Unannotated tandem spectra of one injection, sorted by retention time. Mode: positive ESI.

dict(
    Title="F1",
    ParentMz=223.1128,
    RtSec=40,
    msms=[(85.0630, 43), (91.0505, 43), (97.9915, 66), (115.0462, 85), (118.0682, 71), (119.0732, 56), (120.0799, 76), (130.0643, 47), (158.0987, 99), (176.1079, 1000), (177.1108, 214), (188.1248, 61)]
)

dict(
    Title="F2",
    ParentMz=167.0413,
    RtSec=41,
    msms=[(84.9346, 64), (84.9597, 1000), (102.9716, 101), (104.9729, 50), (120.0808, 322), (121.0794, 99), (124.0863, 264), (125.0705, 54), (141.9786, 60), (142.9682, 75), (143.9964, 323), (152.0471, 54), (162.0089, 260), (167.0435, 84)]
)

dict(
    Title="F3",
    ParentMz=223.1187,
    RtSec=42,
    msms=[(97.9881, 51), (119.0778, 42), (120.0792, 99), (153.0155, 53), (158.0980, 225), (176.1074, 1000), (177.1114, 164), (178.1237, 65), (186.0703, 60), (205.0764, 40), (206.9885, 42)]
)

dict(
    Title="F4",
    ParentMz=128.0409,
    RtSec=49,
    msms=[(99.0829, 303), (128.0435, 1000)]
)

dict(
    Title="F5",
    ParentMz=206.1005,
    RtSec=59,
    msms=[(118.0658, 89), (132.0798, 54), (144.0829, 86), (146.0610, 330), (159.0935, 71), (165.1089, 50), (188.0710, 1000), (189.0752, 130)]
)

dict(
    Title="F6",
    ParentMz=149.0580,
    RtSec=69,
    msms=[(102.0508, 37), (105.0305, 139), (123.0322, 48), (123.0820, 64), (138.0535, 35), (149.0593, 1000)]
)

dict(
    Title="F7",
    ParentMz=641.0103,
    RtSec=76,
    msms=[(141.0204, 733), (158.9256, 733), (225.0927, 733), (291.9520, 867), (297.9905, 733), (311.0089, 733), (331.0073, 767), (359.1202, 733), (392.7498, 833), (405.9888, 733), (455.0388, 733), (471.8737, 833), (522.5967, 1000), (577.0322, 833)]
)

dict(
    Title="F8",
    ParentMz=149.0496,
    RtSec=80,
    msms=[(103.0429, 318), (104.0366, 348), (118.0120, 379), (121.9678, 303), (122.0160, 1000), (126.9727, 333), (127.0008, 545), (128.0192, 333), (130.0118, 500), (130.0771, 364), (132.0039, 848), (143.0037, 273), (146.0028, 394), (146.1794, 288)]
)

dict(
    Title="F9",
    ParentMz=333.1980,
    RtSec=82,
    msms=[(85.0968, 83), (105.0383, 74), (127.1619, 86), (149.0598, 1000), (150.0635, 116), (188.1265, 217), (273.1720, 71), (281.9001, 71), (287.1329, 98), (311.0298, 80), (321.1275, 74), (321.1901, 83), (331.1403, 95), (331.1855, 172)]
)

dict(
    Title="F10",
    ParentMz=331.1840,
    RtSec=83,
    msms=[(81.0344, 75), (118.0903, 81), (122.9146, 97), (142.0472, 72), (149.0612, 1000), (150.0637, 170), (161.0385, 81), (181.1592, 67), (188.1291, 359), (189.1290, 67), (239.2365, 111), (260.0545, 89), (288.0876, 145), (331.1868, 212)]
)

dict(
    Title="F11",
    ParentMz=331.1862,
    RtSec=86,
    msms=[(149.0597, 1000), (151.0713, 74), (152.1109, 85), (156.0781, 79), (158.1150, 74), (177.0578, 126), (188.1302, 565), (189.1203, 71), (247.0199, 94), (260.0225, 91), (295.1628, 74), (301.0752, 100), (310.8766, 71), (331.1873, 541)]
)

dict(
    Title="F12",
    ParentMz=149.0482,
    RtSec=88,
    msms=[(98.9881, 469), (102.0943, 796), (105.0369, 878), (122.0178, 959), (130.0105, 367), (132.0059, 1000), (134.9996, 572), (135.0406, 367)]
)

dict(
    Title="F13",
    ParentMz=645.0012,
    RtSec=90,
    msms=[(138.0534, 163), (198.0244, 201), (276.0880, 209), (296.0726, 178), (341.3781, 178), (387.8053, 178), (388.8460, 163), (445.8847, 256), (545.5300, 194), (560.6212, 271), (562.0103, 171), (578.7239, 225), (642.7639, 232), (645.0077, 1000)]
)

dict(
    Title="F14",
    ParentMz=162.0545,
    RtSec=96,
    msms=[(134.0617, 182), (136.9585, 82), (144.0435, 45), (145.0684, 71), (147.0044, 121), (162.0564, 1000)]
)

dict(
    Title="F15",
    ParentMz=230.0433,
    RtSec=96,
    msms=[(84.9601, 68), (95.0814, 68), (96.0874, 75), (109.1040, 68), (116.0006, 61), (116.9997, 65), (132.0805, 99), (177.0221, 61), (179.9402, 89), (206.0052, 75), (219.0194, 72), (221.0701, 65), (221.9424, 72), (230.0452, 1000)]
)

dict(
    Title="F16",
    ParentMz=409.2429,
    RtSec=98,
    msms=[(98.0586, 209), (126.0542, 102), (167.1057, 102), (168.0881, 119), (193.0406, 93), (215.1433, 445), (267.0431, 116), (271.2585, 102), (282.0223, 177), (312.1900, 250), (354.0359, 125), (376.2622, 113), (405.9677, 116), (409.2409, 1000)]
)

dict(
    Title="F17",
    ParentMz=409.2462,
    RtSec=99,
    msms=[(126.0542, 241), (151.1458, 262), (215.1380, 631), (239.1064, 227), (282.0251, 567), (312.1882, 1000), (320.9573, 192), (323.9798, 192), (325.0854, 206), (339.3638, 213), (355.0787, 206), (359.2469, 170), (407.1214, 333), (407.6743, 192)]
)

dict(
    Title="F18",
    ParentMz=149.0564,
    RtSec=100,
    msms=[(84.9612, 86), (95.0487, 58), (102.9704, 72), (105.0345, 188), (121.0400, 55), (132.0038, 140), (132.1044, 99), (137.0282, 79), (142.0230, 164), (149.0593, 1000)]
)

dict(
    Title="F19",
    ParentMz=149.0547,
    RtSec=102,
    msms=[(105.0334, 1000), (105.9631, 367), (106.0400, 408), (122.0184, 959), (130.0856, 571), (132.0059, 510), (146.0288, 653)]
)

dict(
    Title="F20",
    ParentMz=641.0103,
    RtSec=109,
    msms=[(188.9668, 391), (211.0408, 391), (259.1215, 437), (337.1167, 356), (392.0753, 368), (442.8997, 356), (445.1170, 391), (471.4135, 368), (493.1195, 333), (520.6504, 471), (535.0142, 529), (535.2236, 345), (602.0191, 1000), (641.0095, 402)]
)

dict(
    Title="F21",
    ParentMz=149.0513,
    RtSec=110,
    msms=[(105.0320, 596), (130.0102, 596), (131.9716, 596), (132.0029, 1000), (133.0834, 738)]
)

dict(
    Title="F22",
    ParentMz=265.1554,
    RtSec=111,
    msms=[(84.0817, 49), (86.0944, 40), (89.1066, 53), (105.0337, 98), (117.0330, 87), (126.1406, 42), (145.0274, 406), (149.0629, 129), (177.0562, 1000), (187.1180, 40), (191.1044, 55), (250.7366, 56), (258.9160, 40), (265.1529, 519)]
)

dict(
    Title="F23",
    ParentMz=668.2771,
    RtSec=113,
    msms=[(125.0706, 94), (204.0855, 123), (243.0871, 118), (260.0155, 105), (285.1080, 110), (319.1397, 169), (412.9948, 105), (457.4850, 96), (515.2639, 102), (522.2208, 300), (524.3188, 94), (584.6393, 102), (622.0306, 1000), (623.0572, 121)]
)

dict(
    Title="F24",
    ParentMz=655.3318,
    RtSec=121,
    msms=[(138.0546, 103), (168.0696, 90), (204.0863, 114), (265.0424, 76), (338.1129, 80), (360.8895, 65), (366.1367, 109), (464.2472, 69), (493.2818, 103), (497.3131, 95), (509.0538, 69), (519.1377, 80), (638.3099, 70), (655.3359, 1000)]
)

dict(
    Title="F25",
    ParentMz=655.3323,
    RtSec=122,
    msms=[(120.0588, 192), (168.0617, 101), (251.0659, 89), (265.0851, 388), (282.1393, 82), (314.1676, 122), (390.9139, 79), (493.2841, 120), (509.1517, 82), (515.5118, 84), (520.3801, 79), (537.8591, 77), (552.9865, 77), (655.3320, 1000)]
)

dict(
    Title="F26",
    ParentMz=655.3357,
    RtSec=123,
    msms=[(168.0643, 106), (204.0871, 106), (241.0620, 82), (265.0886, 332), (266.0905, 188), (276.7885, 75), (325.0219, 95), (338.1158, 80), (344.9291, 75), (472.4718, 113), (494.2833, 102), (565.7112, 91), (622.0218, 122), (655.3312, 1000)]
)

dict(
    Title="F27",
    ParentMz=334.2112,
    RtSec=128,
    msms=[(147.0446, 460), (148.0475, 204), (149.0594, 584), (150.0644, 160), (171.1475, 196), (188.1774, 244), (203.9783, 104), (204.1006, 396), (219.0659, 112), (274.8905, 128), (305.6941, 112), (317.1886, 108), (326.0192, 112), (334.2121, 1000)]
)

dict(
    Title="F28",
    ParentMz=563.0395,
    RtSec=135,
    msms=[(103.0298, 73), (231.9994, 69), (272.0325, 80), (293.0128, 1000), (293.0797, 69), (294.0092, 94), (295.0098, 87), (311.0267, 181), (336.6780, 92), (366.1327, 71), (401.6855, 82), (419.6564, 114), (431.9953, 69), (443.1133, 66)]
)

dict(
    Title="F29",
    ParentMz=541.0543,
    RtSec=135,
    msms=[(108.0421, 121), (151.0332, 78), (156.0117, 717), (204.0894, 84), (210.1140, 90), (232.9775, 90), (271.0342, 1000), (272.0258, 188), (279.0352, 75), (302.0799, 90), (475.0142, 75), (516.6899, 78), (521.1382, 75), (538.9460, 81)]
)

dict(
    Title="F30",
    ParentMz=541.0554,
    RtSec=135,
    msms=[(156.0107, 522), (157.0098, 49), (204.0859, 49), (211.0804, 51), (218.0652, 60), (253.9324, 64), (270.3150, 67), (270.9429, 60), (271.0330, 1000), (272.0351, 200), (289.1696, 51), (345.7690, 60), (491.4749, 56), (525.2704, 75)]
)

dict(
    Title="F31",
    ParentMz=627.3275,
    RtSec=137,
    msms=[(129.1084, 90), (138.0535, 99), (241.1487, 117), (351.9693, 81), (398.2098, 88), (416.9998, 88), (417.9691, 108), (430.4380, 78), (466.9744, 83), (508.1144, 83), (542.0106, 152), (623.9768, 81), (624.0359, 1000), (625.0293, 101)]
)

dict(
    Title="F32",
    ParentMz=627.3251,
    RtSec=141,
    msms=[(189.0916, 65), (191.9242, 57), (210.9191, 71), (247.9343, 69), (270.9404, 71), (287.9464, 69), (323.9806, 55), (393.9855, 60), (398.2004, 64), (412.1234, 85), (415.9765, 58), (542.0133, 76), (624.0346, 1000), (625.0332, 248)]
)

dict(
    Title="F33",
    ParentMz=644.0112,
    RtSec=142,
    msms=[(204.0941, 97), (325.0271, 89), (420.9434, 83), (435.4879, 81), (435.9914, 81), (469.3945, 97), (472.3572, 99), (472.5421, 110), (559.9057, 86), (565.7546, 81), (617.9810, 83), (641.0243, 177), (641.5143, 169), (644.0101, 1000)]
)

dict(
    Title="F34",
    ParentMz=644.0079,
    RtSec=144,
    msms=[(167.0660, 87), (204.0699, 103), (218.0514, 90), (220.0219, 113), (232.0607, 90), (310.0894, 87), (331.9551, 110), (379.9321, 116), (541.0781, 90), (542.6978, 87), (586.4533, 87), (641.0161, 94), (642.0062, 135), (644.0142, 1000)]
)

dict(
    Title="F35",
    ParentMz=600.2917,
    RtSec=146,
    msms=[(147.0451, 261), (148.0429, 33), (195.1127, 35), (204.1010, 191), (205.1037, 53), (215.1391, 35), (218.1160, 46), (278.0092, 35), (292.2021, 96), (366.1479, 45), (438.2464, 101), (454.2515, 97), (597.0052, 36), (600.2881, 1000)]
)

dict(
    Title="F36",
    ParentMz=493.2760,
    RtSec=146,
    msms=[(120.0549, 41), (149.0619, 44), (155.1144, 47), (169.1350, 40), (229.2048, 97), (251.0709, 114), (252.0727, 45), (253.0882, 74), (265.0876, 319), (266.0893, 45), (269.0877, 55), (464.2555, 61), (465.2531, 43), (493.2808, 1000)]
)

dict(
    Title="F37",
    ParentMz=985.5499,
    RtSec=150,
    msms=[(229.2036, 41), (265.0881, 108), (493.2148, 64), (493.2816, 1000), (494.2844, 268), (495.2852, 78)]
)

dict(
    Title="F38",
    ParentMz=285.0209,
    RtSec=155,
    msms=[(92.0495, 101), (108.0467, 182), (143.0732, 46), (156.0121, 1000), (157.0158, 86), (158.0129, 59), (162.9933, 46), (182.0823, 49), (192.9889, 58), (262.0503, 43), (276.9669, 43), (277.1317, 40), (280.0503, 52), (285.0184, 573)]
)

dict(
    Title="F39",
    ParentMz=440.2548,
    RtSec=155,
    msms=[(97.0291, 115), (119.0540, 153), (146.0620, 112), (147.0446, 174), (150.0616, 109), (204.0987, 215), (206.1207, 326), (223.1426, 144), (275.1715, 200), (276.2107, 144), (292.2023, 168), (294.2211, 356), (438.2393, 332), (440.2513, 1000)]
)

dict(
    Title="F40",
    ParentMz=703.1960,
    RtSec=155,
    msms=[(127.0416, 69), (162.0563, 1000), (163.0596, 85), (190.0487, 194), (204.0878, 66), (208.0574, 94), (270.0771, 110), (292.0847, 88), (316.0649, 108), (334.0961, 120), (352.1053, 278), (644.0192, 204), (644.0769, 71), (667.1755, 97)]
)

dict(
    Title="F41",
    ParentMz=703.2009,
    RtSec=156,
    msms=[(162.0551, 1000), (163.0546, 77), (190.0488, 304), (192.0718, 80), (208.0608, 178), (262.0742, 93), (316.0808, 96), (317.0760, 75), (336.1177, 87), (352.1066, 358), (366.1678, 80), (644.0169, 142), (685.1556, 77), (703.1906, 503)]
)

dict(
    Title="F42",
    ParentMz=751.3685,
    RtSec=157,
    msms=[(126.0551, 149), (138.0547, 729), (168.0647, 419), (181.0993, 249), (186.0762, 335), (199.1081, 265), (204.0871, 1000), (228.1345, 122), (312.1890, 211), (366.1407, 914), (367.1403, 119), (545.2940, 462), (546.2948, 154), (589.8320, 162)]
)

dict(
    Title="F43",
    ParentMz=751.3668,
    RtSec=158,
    msms=[(126.0566, 223), (138.0552, 408), (144.0677, 104), (168.0655, 432), (186.0769, 169), (199.1108, 88), (204.0884, 452), (205.0941, 91), (216.0976, 89), (294.1768, 110), (366.1404, 1000), (367.1382, 307), (528.2722, 140), (545.2923, 498)]
)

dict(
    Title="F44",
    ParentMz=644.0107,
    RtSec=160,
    msms=[(108.8709, 240), (145.0278, 101), (158.0839, 115), (183.1487, 108), (214.0376, 122), (329.1615, 111), (337.1098, 156), (372.1479, 104), (516.9394, 108), (534.1186, 108), (602.0272, 208), (641.0177, 125), (641.0555, 122), (644.0074, 1000)]
)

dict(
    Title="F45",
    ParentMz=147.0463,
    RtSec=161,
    msms=[(87.0176, 83), (104.0455, 52), (118.0771, 102), (119.0501, 474), (122.9436, 70), (124.0136, 154), (130.0221, 76), (142.0235, 42), (147.0443, 1000)]
)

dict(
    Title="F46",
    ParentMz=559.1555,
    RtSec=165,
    msms=[(109.0308, 68), (162.0551, 1000), (163.0569, 77), (190.0530, 174), (191.0486, 72), (208.0647, 304), (238.1055, 102), (316.0803, 52), (334.0953, 178), (352.0992, 253), (422.1646, 61), (556.1201, 68), (557.2184, 53), (559.1550, 112)]
)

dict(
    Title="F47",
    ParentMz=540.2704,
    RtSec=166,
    msms=[(138.0945, 20), (147.0437, 256), (148.0467, 69), (174.1127, 169), (203.1171, 27), (204.1017, 196), (275.1767, 118), (292.1935, 23), (334.2154, 26), (358.2144, 49), (376.2237, 21), (394.2365, 156), (395.2418, 39), (540.2698, 1000)]
)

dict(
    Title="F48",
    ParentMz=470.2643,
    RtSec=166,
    msms=[(145.0266, 297), (147.0439, 455), (177.0548, 1000), (178.0527, 129), (204.1028, 277), (206.1138, 150), (242.1499, 156), (275.1793, 141), (292.1997, 171), (322.2148, 274), (339.1636, 380), (339.2179, 148), (468.2502, 545), (470.2671, 769)]
)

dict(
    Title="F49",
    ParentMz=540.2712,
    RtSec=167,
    msms=[(138.0901, 47), (147.0443, 521), (148.0475, 77), (174.1123, 284), (175.1152, 66), (204.1023, 289), (205.1059, 49), (221.1284, 46), (275.1748, 239), (276.1813, 44), (358.2116, 44), (394.2338, 259), (395.2391, 98), (540.2706, 1000)]
)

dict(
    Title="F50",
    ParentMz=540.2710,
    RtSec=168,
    msms=[(147.0452, 422), (148.0453, 84), (174.1120, 130), (203.1180, 38), (204.1032, 207), (205.1044, 35), (218.1214, 34), (273.1612, 63), (275.1746, 112), (376.2080, 38), (394.2307, 125), (395.2394, 49), (422.2245, 31), (540.2694, 1000)]
)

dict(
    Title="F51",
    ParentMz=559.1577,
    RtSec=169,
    msms=[(118.0844, 69), (162.0561, 1000), (163.0571, 119), (190.0527, 444), (191.0520, 66), (208.0616, 397), (215.1416, 45), (252.0331, 42), (316.0803, 53), (334.0963, 128), (352.1055, 177), (353.1046, 62), (556.1221, 43), (559.1589, 95)]
)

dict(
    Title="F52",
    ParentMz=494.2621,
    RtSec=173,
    msms=[(119.0511, 118), (128.1078, 428), (129.1117, 63), (147.0443, 589), (177.0535, 279), (204.1020, 282), (234.1104, 95), (275.1763, 126), (305.1865, 67), (322.2075, 105), (330.2142, 50), (348.2264, 228), (349.2303, 80), (494.2660, 1000)]
)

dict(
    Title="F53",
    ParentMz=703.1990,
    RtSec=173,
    msms=[(87.0429, 116), (162.0561, 1000), (163.0613, 186), (190.0501, 249), (280.0811, 153), (334.0952, 219), (352.1097, 183), (396.4464, 123), (401.0625, 120), (475.1752, 130), (520.5223, 116), (543.1553, 123), (644.0039, 495), (703.1927, 698)]
)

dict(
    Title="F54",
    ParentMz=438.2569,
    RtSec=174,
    msms=[(119.0474, 156), (147.0148, 96), (147.0443, 1000), (188.1328, 70), (204.1012, 674), (205.1037, 110), (218.1147, 279), (275.1714, 130), (292.2048, 901), (293.2063, 154), (315.1429, 81), (420.2293, 80), (421.2103, 317), (436.2268, 125)]
)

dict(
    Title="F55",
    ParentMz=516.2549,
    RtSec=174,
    msms=[(135.1151, 778), (143.0835, 889), (236.9895, 805), (245.0863, 889), (247.0754, 1000), (266.1902, 750), (352.0492, 778), (385.0822, 944), (443.1789, 805), (468.9618, 805), (469.0419, 778), (470.1104, 1000), (490.6974, 944), (514.2970, 861)]
)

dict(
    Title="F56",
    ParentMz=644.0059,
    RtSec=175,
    msms=[(124.0390, 99), (135.0468, 87), (162.0578, 130), (223.1550, 168), (300.1286, 90), (343.1368, 143), (409.2282, 115), (444.1448, 96), (468.1232, 96), (541.2485, 90), (568.4548, 99), (608.2205, 90), (640.3416, 93), (644.0087, 1000)]
)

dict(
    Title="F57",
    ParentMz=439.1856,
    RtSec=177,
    msms=[(135.0805, 107), (147.0441, 251), (201.0549, 276), (202.0531, 126), (204.1059, 93), (256.0679, 109), (263.0771, 117), (292.2060, 175), (296.1015, 93), (323.0925, 142), (395.1789, 93), (422.1620, 397), (423.1621, 113), (439.1886, 1000)]
)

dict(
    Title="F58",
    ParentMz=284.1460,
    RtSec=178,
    msms=[(95.0855, 47), (97.0725, 50), (119.0502, 107), (147.0441, 1000), (204.1041, 43), (205.1041, 67), (264.1251, 40), (275.2115, 80), (276.2096, 47)]
)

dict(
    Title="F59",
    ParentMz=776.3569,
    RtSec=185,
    msms=[(119.0500, 147), (129.1396, 173), (145.0282, 158), (147.0430, 784), (148.0454, 180), (162.0596, 162), (174.0540, 137), (177.0570, 1000), (204.0958, 374), (207.0655, 187), (292.1994, 291), (629.1198, 162), (649.4554, 115), (774.3382, 144)]
)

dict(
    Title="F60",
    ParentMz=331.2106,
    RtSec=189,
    msms=[(106.0357, 52), (122.0219, 44), (149.0608, 272), (157.1331, 59), (179.1045, 50), (203.0648, 56), (210.1085, 48), (218.0569, 59), (226.0770, 48), (250.9377, 50), (308.1016, 57), (329.1737, 61), (329.2071, 93), (331.2100, 1000)]
)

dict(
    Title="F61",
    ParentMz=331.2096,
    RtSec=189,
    msms=[(80.9790, 28), (147.0425, 34), (149.0612, 228), (163.0871, 37), (173.0456, 28), (197.0709, 37), (212.9834, 35), (213.0943, 27), (216.9798, 27), (287.1922, 27), (313.2762, 29), (329.1464, 40), (329.1929, 191), (331.2093, 1000)]
)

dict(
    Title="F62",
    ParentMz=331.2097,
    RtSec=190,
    msms=[(131.0880, 17), (139.0084, 20), (149.0618, 230), (150.0601, 18), (177.0554, 27), (228.0491, 22), (239.0237, 17), (260.0823, 25), (263.0687, 17), (264.0243, 21), (286.9473, 17), (316.1172, 17), (329.1951, 117), (331.2104, 1000)]
)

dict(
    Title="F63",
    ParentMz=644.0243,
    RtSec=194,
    msms=[(110.0704, 592), (121.0638, 633), (223.1582, 592), (265.0193, 674), (301.2136, 714), (313.1642, 572), (336.1896, 572), (481.7358, 1000), (493.0016, 592), (497.4024, 776), (502.7716, 653), (527.1356, 776), (527.9497, 674), (642.0652, 633)]
)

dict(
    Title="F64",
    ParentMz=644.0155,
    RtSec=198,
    msms=[(110.0592, 63), (146.0581, 138), (162.0771, 67), (187.0816, 65), (253.0486, 67), (282.0276, 110), (308.0619, 67), (446.1609, 88), (479.2121, 63), (490.5087, 73), (641.0043, 85), (642.1455, 102), (642.2792, 194), (644.0137, 1000)]
)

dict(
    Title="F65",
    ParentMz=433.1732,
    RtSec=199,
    msms=[(83.0139, 67), (86.0962, 63), (110.0747, 79), (204.0837, 60), (212.0982, 63), (215.1364, 104), (219.0181, 63), (230.0911, 65), (265.1182, 65), (267.9297, 72), (284.0853, 88), (365.1560, 84), (427.9206, 67), (433.1760, 1000)]
)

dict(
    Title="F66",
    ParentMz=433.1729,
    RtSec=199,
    msms=[(126.0541, 80), (209.0739, 89), (230.1010, 82), (237.0276, 80), (243.9385, 77), (265.1641, 75), (335.0927, 80), (359.7879, 118), (386.0128, 82), (391.2372, 135), (402.2497, 104), (418.1499, 84), (431.2398, 80), (433.1706, 1000)]
)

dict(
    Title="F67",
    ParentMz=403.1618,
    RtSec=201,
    msms=[(104.0769, 90), (109.0448, 81), (126.0509, 85), (160.9778, 76), (183.8459, 110), (215.0938, 93), (240.0257, 78), (293.0381, 78), (297.9823, 71), (301.1223, 73), (307.1363, 66), (351.0963, 98), (382.0189, 112), (403.1660, 1000)]
)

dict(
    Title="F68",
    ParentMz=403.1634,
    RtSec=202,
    msms=[(128.9506, 29), (190.9771, 25), (204.9716, 25), (231.0656, 45), (239.0875, 31), (281.2186, 30), (282.0406, 28), (291.9550, 31), (324.0562, 28), (337.0118, 34), (352.0985, 26), (369.1299, 28), (385.2457, 29), (403.1602, 1000)]
)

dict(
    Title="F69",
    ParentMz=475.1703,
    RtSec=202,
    msms=[(211.1225, 86), (212.1247, 86), (239.1176, 69), (243.0924, 69), (257.1313, 82), (271.1497, 82), (280.0660, 86), (284.1133, 82), (284.2008, 71), (299.1391, 1000), (300.1451, 209), (328.1952, 73), (426.9992, 108), (475.1740, 184)]
)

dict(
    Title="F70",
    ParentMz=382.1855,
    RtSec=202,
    msms=[(89.1033, 49), (119.0475, 218), (147.0184, 53), (147.0442, 1000), (148.0453, 122), (190.0660, 82), (218.1184, 88), (224.1317, 70), (235.1463, 587), (236.1450, 123), (243.1280, 76), (271.9991, 49), (278.9501, 52), (382.1820, 55)]
)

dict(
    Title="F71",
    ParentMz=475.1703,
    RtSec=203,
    msms=[(188.0804, 74), (195.1160, 83), (197.1096, 94), (212.1313, 260), (225.0989, 91), (239.1183, 79), (257.1309, 128), (271.1488, 211), (284.1139, 168), (299.1393, 1000), (300.1437, 479), (301.1413, 96), (328.8301, 79), (475.1716, 458)]
)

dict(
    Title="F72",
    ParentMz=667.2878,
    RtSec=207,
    msms=[(147.0387, 121), (149.0605, 147), (167.0738, 121), (177.0560, 1000), (178.0600, 233), (209.0759, 147), (210.0935, 201), (215.0350, 102), (265.1560, 141), (429.1248, 144), (433.1793, 105), (501.1393, 141), (622.0315, 176), (650.2863, 160)]
)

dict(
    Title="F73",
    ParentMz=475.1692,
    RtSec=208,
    msms=[(120.0820, 67), (159.1124, 71), (181.0132, 69), (197.0004, 64), (205.1054, 73), (225.1050, 90), (225.1376, 88), (239.1205, 75), (271.1481, 97), (299.1398, 1000), (300.1400, 356), (341.1154, 88), (426.1552, 67), (475.1693, 277)]
)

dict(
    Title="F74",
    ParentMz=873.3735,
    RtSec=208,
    msms=[(160.8427, 60), (177.0570, 127), (207.0656, 67), (409.1426, 60), (433.1762, 1000), (434.1721, 193), (460.6630, 64), (463.1804, 931), (464.1880, 333), (464.6832, 60), (650.7897, 60), (758.1887, 65), (765.9265, 62), (873.3841, 71)]
)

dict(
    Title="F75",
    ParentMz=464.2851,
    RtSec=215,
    msms=[(81.0707, 163), (82.0733, 96), (126.0231, 190), (129.0271, 99), (149.1387, 99), (163.1119, 111), (176.1558, 111), (278.1385, 99), (302.1471, 123), (321.2534, 120), (359.2361, 111), (410.0334, 102), (417.1542, 123), (464.2898, 1000)]
)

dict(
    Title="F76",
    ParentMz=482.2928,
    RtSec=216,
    msms=[(149.1321, 104), (177.0194, 90), (208.0680, 136), (288.1193, 90), (288.1535, 121), (328.9388, 116), (339.2688, 153), (369.1254, 99), (454.5146, 107), (462.2675, 133), (464.2841, 1000), (465.2958, 268), (466.2722, 158), (479.7509, 113)]
)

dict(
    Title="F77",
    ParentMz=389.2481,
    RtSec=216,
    msms=[(139.1122, 55), (173.0074, 73), (209.9542, 57), (213.0536, 52), (232.0314, 62), (259.1305, 55), (266.1399, 68), (301.7564, 45), (307.0995, 45), (319.0997, 45), (349.0824, 88), (370.2312, 49), (387.2384, 170), (389.2519, 1000)]
)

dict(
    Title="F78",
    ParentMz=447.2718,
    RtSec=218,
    msms=[(79.0352, 89), (97.9939, 89), (149.0580, 102), (161.0738, 134), (198.1372, 115), (204.0818, 105), (250.0302, 95), (282.9900, 111), (285.2245, 89), (293.2034, 95), (337.1089, 102), (359.7243, 121), (445.6894, 111), (447.2725, 1000)]
)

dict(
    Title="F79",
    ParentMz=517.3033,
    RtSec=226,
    msms=[(126.0224, 161), (177.0550, 137), (199.1481, 66), (208.0652, 66), (209.1353, 63), (213.1633, 72), (227.1445, 111), (319.2407, 75), (337.2542, 297), (462.2681, 1000), (463.2719, 203), (480.2788, 390), (481.2814, 83), (498.2866, 102)]
)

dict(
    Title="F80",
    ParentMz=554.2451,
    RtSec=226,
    msms=[(222.9843, 37), (242.0025, 25), (446.1410, 20), (446.1658, 21), (455.9725, 23), (500.2186, 150), (501.2277, 77), (518.2267, 89), (519.2288, 84), (536.2395, 139), (537.2360, 76), (539.2789, 24), (552.3356, 20), (554.2476, 1000)]
)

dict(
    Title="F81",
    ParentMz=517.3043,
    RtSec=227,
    msms=[(126.0227, 145), (177.0561, 72), (199.1496, 70), (208.0628, 98), (209.1315, 60), (213.1656, 89), (227.1445, 69), (319.2440, 113), (337.2545, 260), (462.2677, 1000), (463.2711, 298), (480.2798, 333), (481.2897, 82), (498.2891, 108)]
)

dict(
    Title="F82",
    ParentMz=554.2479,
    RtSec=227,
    msms=[(148.0029, 39), (410.1526, 20), (500.2211, 109), (501.2134, 42), (502.2152, 28), (518.2211, 131), (519.2269, 48), (520.2240, 29), (536.2343, 115), (537.2444, 58), (538.2906, 33), (547.2543, 23), (552.2372, 24), (554.2488, 1000)]
)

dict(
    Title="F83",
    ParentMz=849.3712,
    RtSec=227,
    msms=[(147.0436, 331), (177.0558, 759), (178.0599, 113), (201.0576, 147), (291.0686, 161), (323.0921, 632), (324.0997, 193), (439.1892, 1000), (440.1884, 110), (585.2307, 260), (586.2095, 117), (662.1415, 108), (683.5520, 124), (849.3649, 582)]
)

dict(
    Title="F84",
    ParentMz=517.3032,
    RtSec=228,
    msms=[(126.0215, 143), (159.1168, 62), (199.1476, 94), (208.0665, 59), (227.1454, 94), (319.2435, 104), (337.2550, 267), (462.2681, 1000), (463.2734, 329), (464.2725, 76), (480.2791, 323), (481.2793, 89), (498.2874, 146), (499.2933, 63)]
)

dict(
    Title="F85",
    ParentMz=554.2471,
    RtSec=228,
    msms=[(147.0455, 21), (468.1709, 26), (500.2129, 166), (501.2148, 44), (502.2769, 23), (518.2220, 122), (519.2299, 50), (520.2749, 39), (530.2490, 22), (536.2448, 119), (537.2392, 60), (538.2758, 38), (539.2858, 25), (554.2463, 1000)]
)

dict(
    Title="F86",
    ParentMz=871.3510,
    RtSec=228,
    msms=[(182.1684, 92), (203.1022, 58), (263.0895, 56), (265.0705, 58), (267.9546, 73), (352.1682, 62), (539.2807, 64), (554.2498, 229), (555.2513, 75), (560.2772, 81), (759.3212, 58), (847.2425, 58), (869.3473, 62), (871.3462, 1000)]
)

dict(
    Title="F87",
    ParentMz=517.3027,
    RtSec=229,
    msms=[(126.0225, 199), (208.0638, 75), (209.1347, 96), (213.1661, 70), (227.1449, 107), (319.2437, 166), (337.2551, 289), (338.2563, 76), (462.2685, 1000), (463.2726, 317), (464.2719, 80), (480.2793, 307), (481.2813, 96), (498.2916, 136)]
)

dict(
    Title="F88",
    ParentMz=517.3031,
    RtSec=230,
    msms=[(126.0220, 187), (177.0555, 65), (199.1478, 96), (208.0641, 85), (227.1449, 99), (227.1807, 77), (319.2408, 81), (337.2552, 238), (338.2599, 70), (462.2684, 1000), (463.2694, 246), (480.2779, 339), (481.2813, 93), (498.2852, 102)]
)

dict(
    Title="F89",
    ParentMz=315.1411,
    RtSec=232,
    msms=[(115.0538, 79), (149.0603, 1000), (150.0633, 144), (183.9139, 59), (196.9237, 57), (211.1041, 106), (221.0664, 57), (227.1186, 73), (254.1118, 69), (255.1128, 81), (257.1023, 57), (270.1511, 73), (297.1210, 67), (313.2200, 71)]
)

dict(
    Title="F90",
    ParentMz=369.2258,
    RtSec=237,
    msms=[(145.1049, 79), (149.0973, 71), (190.0905, 74), (199.0469, 71), (203.1028, 106), (216.9336, 74), (264.1073, 74), (274.9206, 98), (308.7615, 90), (323.9019, 77), (353.2509, 77), (367.0350, 82), (367.1609, 77), (369.2282, 1000)]
)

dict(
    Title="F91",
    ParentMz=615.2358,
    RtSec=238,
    msms=[(89.0392, 79), (145.0248, 170), (162.9958, 70), (177.0544, 1000), (178.0572, 106), (199.1349, 84), (201.0576, 101), (439.1848, 663), (440.1888, 244), (463.2383, 75), (526.0961, 70), (549.0535, 86), (598.2083, 71), (615.2312, 784)]
)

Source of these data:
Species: Homo sapiens
Mass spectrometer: impact
Material: feces
Method: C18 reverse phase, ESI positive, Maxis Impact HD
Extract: ethanol-water (9:1)
Clinical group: healthy
Time: day 0
Title: Malawi Legume Study
Tags: Stool, metabolomics
